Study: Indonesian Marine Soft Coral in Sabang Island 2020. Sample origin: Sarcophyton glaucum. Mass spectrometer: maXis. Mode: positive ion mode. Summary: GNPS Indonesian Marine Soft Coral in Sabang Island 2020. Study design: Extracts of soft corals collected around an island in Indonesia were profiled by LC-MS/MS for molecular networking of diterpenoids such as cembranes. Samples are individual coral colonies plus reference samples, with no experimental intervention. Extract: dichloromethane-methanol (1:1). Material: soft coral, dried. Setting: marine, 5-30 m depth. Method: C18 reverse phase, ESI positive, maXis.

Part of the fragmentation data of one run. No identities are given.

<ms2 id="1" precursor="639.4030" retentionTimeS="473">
<mz>84.9948 105.0401 107.0563 133.0736 144.0771 145.0723 186.0435 262.2390 270.1082 297.1934 309.1694 323.1847 324.1946 325.2022 326.2063 327.1791 327.2178 337.1708 338.1749 339.1816 340.1837 341.1948 355.1790 357.1967 500.4784 518.4936 637.3862 639.4014</mz>
<I>9 4 4 5 3 3 3 7 4 12 3 22 23 32 6 3 3 7 100 72 13 10 7 4 13 12 10 66</I>
</ms2>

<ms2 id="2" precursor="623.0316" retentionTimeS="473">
<mz>287.9357 289.9307 290.9146 331.9428 351.9488 353.9451 393.9632 395.9587 413.9710 415.9663 455.9822 457.9763 475.9882 477.9858 478.9830 540.0043 541.0083 558.0155 621.3899 623.0316</mz>
<I>4 6 4 10 5 4 17 4 10 11 12 5 15 29 4 83 9 28 6 100</I>
</ms2>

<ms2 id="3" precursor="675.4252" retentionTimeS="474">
<mz>262.2388 311.1474 325.1303 325.2048 326.1339 327.1404 327.1793 339.1838 340.1505 340.1905 341.1987 342.2037 343.2141 355.1787 356.1831 357.1945 359.2093 360.2152 371.1745 372.1766 373.1882 389.1880 529.5143 547.5278 661.4067 672.3963 673.4100 675.4252</mz>
<I>8 12 37 9 36 11 9 39 8 12 100 23 29 100 26 36 22 8 33 11 12 9 12 11 11 23 60 41</I>
</ms2>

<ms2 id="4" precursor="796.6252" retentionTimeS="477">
<mz>104.0756 184.0522 185.0552 793.5676 794.5748 796.6243</mz>
<I>2 100 7 13 7 7</I>
</ms2>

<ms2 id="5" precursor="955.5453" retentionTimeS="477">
<mz>184.0522 517.2791 541.3695 639.4016 679.3301 680.3376 681.3370 793.4858 794.4983 955.5445</mz>
<I>1 1 1 1 10 4 1 1 1 100</I>
</ms2>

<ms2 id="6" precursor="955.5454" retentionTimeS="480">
<mz>109.0691 133.0752 184.0520 338.1744 339.1799 341.1978 371.1770 390.0257 437.1861 541.3706 542.3755 639.4019 640.3998 641.4248 653.3163 654.3349 655.3204 655.4007 679.3298 680.3442 705.3504 706.3510 731.5007 793.4996 818.6105 953.5933 953.6821 955.5452</mz>
<I>1 1 2 1 1 1 1 1 1 3 1 1 1 1 5 1 1 1 4 1 2 1 1 1 1 1 1 100</I>
</ms2>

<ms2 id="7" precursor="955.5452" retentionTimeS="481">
<mz>104.0757 184.0518 307.2132 339.1802 347.0860 355.1777 405.1326 437.1904 541.3685 542.3759 641.4243 653.3159 654.3231 655.3192 655.3828 679.3442 705.3464 706.3481 793.4876 794.4922 953.5816 955.5449</mz>
<I>1 1 1 1 1 1 1 1 2 1 1 7 3 1 1 2 3 1 1 1 1 100</I>
</ms2>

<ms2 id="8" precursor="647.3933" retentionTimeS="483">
<mz>163.0498 175.0851 232.1268 262.2376 264.2547 265.2577 280.2494 281.2534 327.1808 341.1995 355.1800 356.1828 357.1914 371.1760 421.2270 501.4822 502.4945 503.4992 504.5065 519.4901 520.5052 521.5100 522.5226 523.5269 524.5317 644.4293 645.4403 647.4005</mz>
<I>7 5 10 7 40 5 14 7 5 6 47 12 6 8 12 7 44 21 7 18 49 21 100 52 10 33 24 11</I>
</ms2>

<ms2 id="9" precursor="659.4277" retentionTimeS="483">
<mz>278.2715 310.1798 311.1845 313.1638 325.1657 325.2015 327.2179 337.1650 339.1827 340.1880 341.1981 342.2051 343.2136 344.2179 355.1767 356.1804 357.1944 359.2079 371.1764 373.1906 516.5095 517.5167 534.5222 535.5208 656.4033 656.5634 657.4121 659.4307</mz>
<I>14 20 13 11 9 22 10 9 82 40 89 22 74 14 32 12 36 11 15 12 18 11 26 11 37 9 93 100</I>
</ms2>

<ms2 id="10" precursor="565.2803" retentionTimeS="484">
<mz>131.0594 169.0781 268.1567 281.2835 282.2651 283.2702 299.2896 309.3188 310.2990 311.3018 327.3251 328.3292 461.2346 476.2581 478.2380 478.2644 489.2563 490.2417 515.2397 533.2579 536.2370 537.2890 547.2696 548.2706 563.2591 563.2907 563.3776 565.2804</mz>
<I>2 2 6 2 16 3 3 4 19 3 3 2 1 2 2 1 2 1 2 5 2 3 7 3 2 1 6 100</I>
</ms2>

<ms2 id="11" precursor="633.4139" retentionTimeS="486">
<mz>105.0397 107.0551 109.0356 121.0713 133.0732 145.0743 147.0535 159.0911 161.0742 163.0888 173.1105 199.1281 201.1429 217.1051 315.1840 317.1981 327.2209 337.1681 339.1843 355.1787 532.1656 533.1715 561.1631 612.3992 613.4090 630.4381 631.4091 633.4132</mz>
<I>1 1 1 1 2 1 1 1 1 1 1 1 1 1 3 3 1 2 3 3 2 2 1 1 1 2 4 100</I>
</ms2>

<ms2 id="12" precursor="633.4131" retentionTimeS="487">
<mz>133.0741 135.0519 135.0900 145.0743 147.0924 151.0878 159.0924 163.1260 165.0675 175.0912 209.1154 301.2051 315.1792 317.1952 325.2009 327.2158 333.1916 338.1774 339.1857 349.1888 355.1796 357.1991 532.1639 533.1746 630.4417 630.5178 631.4296 633.4141</mz>
<I>2 1 1 2 1 2 2 1 2 2 1 1 2 2 2 2 1 2 2 2 3 2 3 2 3 1 4 100</I>
</ms2>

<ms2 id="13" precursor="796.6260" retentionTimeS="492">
<mz>104.0761 133.0745 161.1084 184.0520 185.0549 333.2322 334.2343 359.2506 796.6242</mz>
<I>3 3 3 100 7 14 2 3 8</I>
</ms2>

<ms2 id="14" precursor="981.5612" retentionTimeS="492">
<mz>184.0520 333.2290 517.2812 679.3312 680.3351 681.3370 705.3478 706.3510 819.5043 820.5038 981.5609</mz>
<I>1 1 1 8 3 1 3 1 1 1 100</I>
</ms2>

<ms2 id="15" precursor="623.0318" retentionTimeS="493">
<mz>125.9628 289.9300 331.9424 338.1749 339.1813 351.9516 353.9486 355.1792 373.9553 393.9637 413.9717 415.9681 455.9825 457.9778 475.9909 477.9843 540.0054 541.0050 558.0153 623.0316</mz>
<I>4 5 9 6 4 6 4 5 5 17 9 12 15 6 19 26 84 11 26 100</I>
</ms2>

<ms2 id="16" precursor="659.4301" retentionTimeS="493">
<mz>163.0496 173.1087 311.1905 325.2023 327.2226 337.1686 339.1833 340.1867 341.1973 342.2013 343.2146 344.2193 353.1608 355.1787 356.1818 357.1943 358.1977 359.2096 371.1765 372.1774 373.1877 516.5143 517.5083 534.5175 656.4221 656.5657 657.4222 659.4285</mz>
<I>2 2 2 5 3 8 55 15 20 6 13 3 3 11 4 14 2 2 4 3 5 5 2 7 6 2 30 100</I>
</ms2>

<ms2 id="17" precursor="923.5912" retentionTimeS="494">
<mz>104.0771 166.0095 184.0508 207.9810 333.2310 334.2405 339.1862 342.1911 413.2216 441.2177 445.3211 473.2466 473.3207 474.2388 474.3233 501.2440 502.2453 585.4152 641.4033 667.6101 863.5640 864.5723 865.6039 906.6045 920.5844 920.6422 921.5677 923.5905</mz>
<I>1 1 9 1 3 1 1 2 1 2 1 7 19 2 4 6 2 1 1 1 7 5 1 1 1 1 4 100</I>
</ms2>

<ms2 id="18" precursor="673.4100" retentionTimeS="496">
<mz>175.0891 186.0454 262.2385 263.2416 283.1151 308.2841 325.1264 338.1758 339.1823 341.2001 343.1788 353.1635 355.1787 356.1846 357.1950 359.2101 371.1735 373.1919 528.5110 529.5132 530.5178 546.5225 547.3060 547.5256 548.5312 611.4249 670.4466 671.4064</mz>
<I>7 9 56 10 7 20 9 7 24 23 7 7 55 26 17 7 23 6 74 40 12 100 8 33 17 8 23 22</I>
</ms2>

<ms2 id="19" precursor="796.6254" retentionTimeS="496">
<mz>104.0763 184.0521 185.0556 796.6230</mz>
<I>3 100 6 9</I>
</ms2>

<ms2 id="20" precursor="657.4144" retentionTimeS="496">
<mz>84.9926 133.0735 297.1916 311.1835 325.1640 325.2032 337.1672 339.1826 340.1899 341.1989 342.2053 343.2136 355.1793 356.1812 357.1952 371.1748 373.1931 516.5088 517.5186 532.4675 534.5225 637.4435 654.4424 654.5689 655.4150 655.4481 655.5702 657.4160</mz>
<I>10 8 8 7 10 12 14 92 40 52 9 24 40 12 33 14 13 13 7 7 12 15 10 37 91 100 23 65</I>
</ms2>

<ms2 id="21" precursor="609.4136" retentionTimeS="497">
<mz>84.9950 121.0725 133.0748 135.0535 135.0907 147.0542 147.0923 151.0871 157.0771 163.0509 163.0903 163.1259 175.0531 177.0684 191.0862 231.1222 297.1958 313.1680 315.1840 331.1801 332.1838 349.1942 355.1794 356.1820 357.1909 606.4056 607.3900 609.4120</mz>
<I>2 2 2 2 2 2 2 1 2 2 2 2 3 4 2 2 4 3 2 4 2 2 4 3 2 1 3 100</I>
</ms2>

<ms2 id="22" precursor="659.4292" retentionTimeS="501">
<mz>105.0382 173.1095 278.2720 297.1909 310.1811 325.2031 327.1835 339.1841 340.1868 341.1983 342.2008 343.2148 355.1788 356.1804 357.1922 358.2003 359.2096 371.1737 373.1884 516.5130 517.5140 534.5226 597.4102 641.4191 656.4194 656.5690 657.4288 659.4290</mz>
<I>1 1 1 1 2 1 1 7 2 4 1 2 8 2 2 1 1 2 3 1 1 2 1 1 5 2 15 100</I>
</ms2>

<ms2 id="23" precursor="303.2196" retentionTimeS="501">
<mz>91.0210 93.0370 95.0535 105.0383 107.0543 109.0346 117.0408 119.0561 121.0721 123.0887 131.0581 133.0738 135.0545 135.0905 143.0586 145.0754 147.0540 147.0902 149.0695 149.1066 159.0930 161.1088 163.0875 171.0938 173.1090 175.0877 189.1062 227.1628</mz>
<I>37 32 44 82 70 45 25 61 76 39 40 50 33 46 31 48 26 31 43 31 100 30 33 36 37 74 30 30</I>
</ms2>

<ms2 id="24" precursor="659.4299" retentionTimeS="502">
<mz>262.2376 278.2714 310.1773 327.1789 339.1825 340.1851 341.1993 342.2043 343.1776 343.2131 345.1990 355.1783 356.1826 357.1928 358.2022 359.2060 371.1743 372.1770 373.1854 375.2030 516.5149 534.5250 597.4146 656.4186 656.5720 657.4196 657.5587 659.4286</mz>
<I>1 2 1 1 8 2 8 1 2 4 1 7 3 7 2 1 4 2 3 1 2 3 2 6 1 16 1 100</I>
</ms2>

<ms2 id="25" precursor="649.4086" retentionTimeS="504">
<mz>109.0709 161.0700 163.0511 175.0882 175.1253 231.1169 232.1261 265.2568 313.1667 327.1842 331.1809 343.1783 355.1788 356.1826 371.1729 423.2444 424.2475 477.2942 503.4963 521.5117 522.5204 523.5225 524.5249 631.3941 646.4487 647.4142 647.4566 649.4093</mz>
<I>6 8 11 13 5 5 23 5 6 9 6 13 100 23 10 18 7 7 10 9 59 21 5 6 11 6 10 18</I>
</ms2>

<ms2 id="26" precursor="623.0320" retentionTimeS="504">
<mz>289.9265 309.2068 331.9437 337.1683 338.1743 351.9503 393.9620 413.9698 415.9673 455.9834 457.9796 475.9890 477.9846 540.0036 541.0056 558.0150 623.0313</mz>
<I>6 7 7 5 4 5 17 11 9 18 5 16 31 87 9 28 100</I>
</ms2>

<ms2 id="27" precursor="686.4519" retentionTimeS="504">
<mz>133.0605 166.0692 177.0875 311.1488 333.1926 337.1651 339.1830 340.1840 341.1971 342.2009 343.1742 353.1660 355.1766 356.1838 367.3120 369.1980 370.2031 375.2392 383.2154 385.1868 625.4236 626.4319 683.4439 683.6028 684.4518 684.5527 684.6085 686.4520</mz>
<I>1 1 1 1 1 1 2 1 5 2 1 1 3 1 2 1 1 2 1 1 1 1 6 3 4 1 1 100</I>
</ms2>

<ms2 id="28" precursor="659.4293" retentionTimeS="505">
<mz>145.0750 177.0685 271.1136 285.1713 310.1782 313.1674 325.2021 339.1828 340.1864 341.1986 342.2039 343.2144 355.1808 356.1826 357.1942 359.2075 371.1743 371.2142 373.1908 375.2028 516.5104 517.5139 534.5186 597.4111 656.4085 656.5593 657.4200 659.4317</mz>
<I>6 6 7 6 7 7 9 37 7 38 8 18 33 7 23 9 22 8 16 8 8 7 8 7 20 7 80 100</I>
</ms2>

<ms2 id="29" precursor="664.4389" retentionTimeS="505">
<mz>133.0578 144.0511 147.9886 159.0941 166.0677 177.0930 179.0854 285.1709 313.1668 315.1816 325.2009 327.2188 331.1765 339.1800 341.1979 343.2148 344.2159 345.2256 355.1805 357.1950 359.2076 361.2241 367.3047 373.1871 661.4479 662.4528 662.5407 664.4379</mz>
<I>1 1 1 1 1 1 1 1 1 1 1 1 1 2 1 3 1 1 1 3 1 1 1 1 9 5 1 100</I>
</ms2>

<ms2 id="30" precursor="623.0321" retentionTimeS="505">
<mz>289.9298 331.9443 338.1736 339.1810 351.9521 353.9459 373.9572 393.9629 413.9691 415.9657 455.9807 457.9751 475.9900 477.9846 540.0035 541.0096 558.0152 620.4100 621.4185 623.0317</mz>
<I>7 9 7 4 8 4 4 14 14 10 14 4 20 27 86 9 31 6 4 100</I>
</ms2>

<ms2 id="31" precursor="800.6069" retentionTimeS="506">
<mz>86.0623 104.0758 124.9732 132.0749 184.0517 185.0549 186.0570 355.1803 361.2581 453.3292 797.5231 797.6232 798.5247 798.6392 800.6077</mz>
<I>3 17 2 7 91 13 2 3 2 5 4 5 3 5 100</I>
</ms2>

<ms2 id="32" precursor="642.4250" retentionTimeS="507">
<mz>177.0906 260.2227 324.1973 325.2015 327.2177 338.1760 339.1822 341.1975 343.2156 355.1787 357.1957 371.1745 373.1927 388.1966 389.1971 498.4644 499.4661 500.4787 502.4991 516.4745 517.4748 518.4927 519.5007 520.5005 639.4068 640.4073 640.5555 642.4237</mz>
<I>1 2 3 3 2 3 8 5 3 7 5 2 2 8 2 4 2 3 2 9 5 4 2 2 9 6 4 100</I>
</ms2>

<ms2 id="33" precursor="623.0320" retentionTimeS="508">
<mz>289.9301 309.2042 331.9431 337.1677 338.1738 339.1796 351.9487 393.9622 413.9698 415.9682 455.9831 457.9738 475.9889 477.9846 540.0045 541.0070 558.0151 620.4111 620.9117 621.4131 623.0315</mz>
<I>5 6 8 15 10 5 5 18 12 11 15 4 16 32 75 10 29 100 86 36 98</I>
</ms2>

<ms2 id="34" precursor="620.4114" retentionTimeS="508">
<mz>133.0600 177.0888 309.2065 313.1669 315.1821 325.2029 331.9435 333.1955 337.1682 338.1736 339.1829 351.9472 353.9476 393.9639 395.9609 413.9704 415.9662 455.9816 457.9786 475.9871 477.9849 540.0046 541.0102 558.0154 559.0230 617.4156 618.4199 620.4104</mz>
<I>1 1 2 1 1 1 1 1 7 2 1 1 1 4 1 1 2 2 1 3 6 22 3 8 1 3 2 100</I>
</ms2>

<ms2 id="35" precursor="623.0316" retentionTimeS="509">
<mz>287.9339 289.9286 291.9251 331.9440 337.1678 338.1720 339.1818 351.9500 393.9625 413.9685 415.9645 455.9822 475.9917 477.9847 540.0034 541.0063 558.0145 620.4102 620.9127 621.4133 623.0316</mz>
<I>2 3 2 5 16 5 3 4 9 4 6 9 9 17 49 4 15 100 80 36 61</I>
</ms2>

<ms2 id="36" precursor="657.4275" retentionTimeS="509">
<mz>84.9944 135.0886 271.1154 323.1867 325.2031 337.1679 338.1740 339.1841 339.2415 340.1885 341.2005 342.2005 343.2126 353.1617 355.1769 356.1823 357.1920 371.1720 373.1940 534.5283 620.4100 620.9125 639.4215 654.4497 654.5654 655.4094 655.5712 657.4224</mz>
<I>18 13 16 14 22 15 41 77 14 15 66 19 17 16 51 14 33 26 16 13 42 25 16 15 97 100 55 98</I>
</ms2>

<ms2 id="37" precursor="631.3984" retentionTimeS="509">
<mz>95.0529 119.0554 159.0926 262.2393 263.2379 266.2349 313.1668 315.1824 321.3168 325.2021 331.1824 337.1687 355.1793 356.1816 357.1962 486.4643 487.4676 504.4729 505.4786 598.3987 598.8961 599.3990 628.4368 628.5165 628.6174 629.4426 629.6208 631.4023</mz>
<I>6 7 6 30 6 8 6 5 8 9 9 13 100 17 10 59 18 46 14 17 13 8 19 7 9 33 9 31</I>
</ms2>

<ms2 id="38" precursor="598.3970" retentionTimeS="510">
<mz>89.0277 133.0593 144.0524 166.0659 177.0929 322.1880 595.4275 596.4365 596.4861 598.3975</mz>
<I>1 1 1 1 1 1 1 1 3 100</I>
</ms2>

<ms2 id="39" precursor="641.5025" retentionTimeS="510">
<mz>81.0362 95.0530 123.0884 243.1945 260.2229 262.2391 280.2500 324.1961 325.2039 334.3000 335.2997 338.1750 339.1813 341.1995 355.1780 356.1848 357.1934 388.1956 498.4642 499.4674 500.4768 501.4852 502.4932 516.4739 517.4779 518.4865 520.5067 639.4109</mz>
<I>5 11 8 6 34 14 10 5 8 25 5 32 20 10 14 8 9 6 79 29 22 5 12 100 45 29 9 23</I>
</ms2>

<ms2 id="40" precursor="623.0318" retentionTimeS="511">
<mz>289.9297 309.2069 310.2119 331.9437 337.1670 338.1724 339.1804 351.9506 393.9635 413.9702 415.9687 455.9827 475.9879 477.9850 478.9780 540.0044 541.0064 558.0143 620.4127 620.9129 621.4156 623.0326</mz>
<I>6 12 4 6 16 9 4 6 13 8 10 14 13 28 4 72 8 25 17 14 8 100</I>
</ms2>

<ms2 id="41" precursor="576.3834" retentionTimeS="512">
<mz>133.0599 144.0509 166.0677 188.0827 573.3817 573.4418 574.4549 576.3844</mz>
<I>1 1 1 1 1 1 1 100</I>
</ms2>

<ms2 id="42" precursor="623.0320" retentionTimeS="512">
<mz>232.1271 285.1700 289.9284 295.1554 309.2071 325.2023 331.1803 331.9442 337.1671 338.1747 339.1815 351.9530 355.1795 393.9629 413.9702 415.9678 455.9837 457.9763 475.9893 477.9857 478.9852 540.0037 541.0068 558.0151 620.4073 620.9118 621.4120 623.0320</mz>
<I>4 4 5 4 10 4 4 8 13 4 4 6 8 15 11 13 15 5 20 29 4 79 8 25 9 8 7 100</I>
</ms2>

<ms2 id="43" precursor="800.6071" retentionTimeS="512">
<mz>86.0614 104.0759 132.0749 178.0864 184.0517 185.0551 186.0556 355.1781 797.5378 797.6360 798.6299 800.6064</mz>
<I>2 18 7 2 77 9 2 3 2 4 5 100</I>
</ms2>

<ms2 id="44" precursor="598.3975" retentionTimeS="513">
<mz>84.9956 95.0523 107.0542 109.0717 119.0584 133.0739 161.1080 163.0501 173.0753 173.1099 177.0658 201.1464 232.1273 267.1432 297.1747 299.1929 311.1862 313.1686 341.1692 355.1778 356.1782 582.3909 595.4201 596.3904 596.4390 596.4896 596.5968 598.3961</mz>
<I>7 5 6 4 6 6 12 5 5 5 4 4 5 7 14 6 5 5 5 19 4 6 16 9 13 42 5 100</I>
</ms2>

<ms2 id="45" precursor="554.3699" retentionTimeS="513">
<mz>89.0259 133.0598 144.0494 166.0661 551.3945 551.6311 552.3986 552.6240 554.3695</mz>
<I>1 1 1 1 1 2 1 1 100</I>
</ms2>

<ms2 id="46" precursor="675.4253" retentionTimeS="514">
<mz>161.0702 163.0489 175.0874 231.1180 232.1266 233.1303 262.2375 327.1811 339.1825 340.1917 341.1969 343.1788 353.1633 355.1786 356.1819 357.1915 371.1739 372.1795 373.1862 449.2609 450.2656 503.3079 547.5272 657.4125 658.4172 673.4236 673.4489 675.4250</mz>
<I>6 8 9 5 20 4 3 7 4 7 6 8 4 100 25 4 8 4 3 26 9 6 4 9 6 6 7 26</I>
</ms2>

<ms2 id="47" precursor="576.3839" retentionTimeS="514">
<mz>95.0179 95.0523 97.0695 132.0734 133.0596 144.0518 159.0957 161.0715 166.0674 187.1278 205.0626 229.0988 259.1148 269.1735 275.1430 277.1283 327.2166 346.7765 417.2250 515.4018 529.3432 537.2996 573.2954 573.3828 573.4423 574.4234 574.5206 576.3834</mz>
<I>1 1 1 1 1 1 1 2 2 2 1 1 1 1 1 1 1 1 1 1 1 2 2 3 4 4 2 100</I>
</ms2>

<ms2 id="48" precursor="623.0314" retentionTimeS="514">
<mz>163.0509 175.0870 232.1267 269.9216 289.9296 290.9129 309.2064 310.2106 331.9438 337.1671 338.1707 351.9506 353.9455 355.1792 356.1859 393.9632 399.2430 413.9707 415.9652 455.9819 457.9802 475.9892 477.9862 540.0037 541.0054 558.0150 621.4156 623.0320</mz>
<I>4 5 12 4 6 5 28 7 8 11 5 5 5 34 4 16 5 11 13 13 4 17 27 76 10 29 7 100</I>
</ms2>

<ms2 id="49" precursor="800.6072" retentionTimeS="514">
<mz>86.0628 93.0374 104.0762 119.0565 121.0715 132.0754 133.0755 135.0898 159.0936 161.1087 163.1267 173.1106 178.0869 184.0519 185.0547 201.1447 243.1957 267.1965 285.2092 335.2472 336.2512 359.2500 497.3075 637.4899 797.6282 798.5499 798.6396 800.6068</mz>
<I>2 2 15 2 2 6 2 2 1 3 2 2 1 68 7 3 3 2 3 18 2 4 2 2 4 2 2 100</I>
</ms2>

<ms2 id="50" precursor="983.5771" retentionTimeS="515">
<mz>184.0528 336.2492 347.0830 365.0971 681.3476 682.3522 683.3579 705.3488 706.3500 821.5181 822.5276 981.5997 981.6545 983.5762</mz>
<I>1 1 1 1 7 3 1 4 1 1 1 1 1 100</I>
</ms2>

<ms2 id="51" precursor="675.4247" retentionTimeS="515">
<mz>161.0700 163.0502 175.0872 231.1200 232.1270 233.1310 262.2364 325.2030 327.1855 340.1890 341.1969 343.1759 355.1782 356.1821 357.1901 371.1743 373.1886 449.2616 450.2650 503.3081 529.5186 530.5314 547.5239 657.4154 658.4259 672.4504 673.4543 675.4211</mz>
<I>8 9 10 6 19 5 4 5 8 9 7 10 100 26 7 12 5 27 11 6 6 4 5 9 7 22 14 23</I>
</ms2>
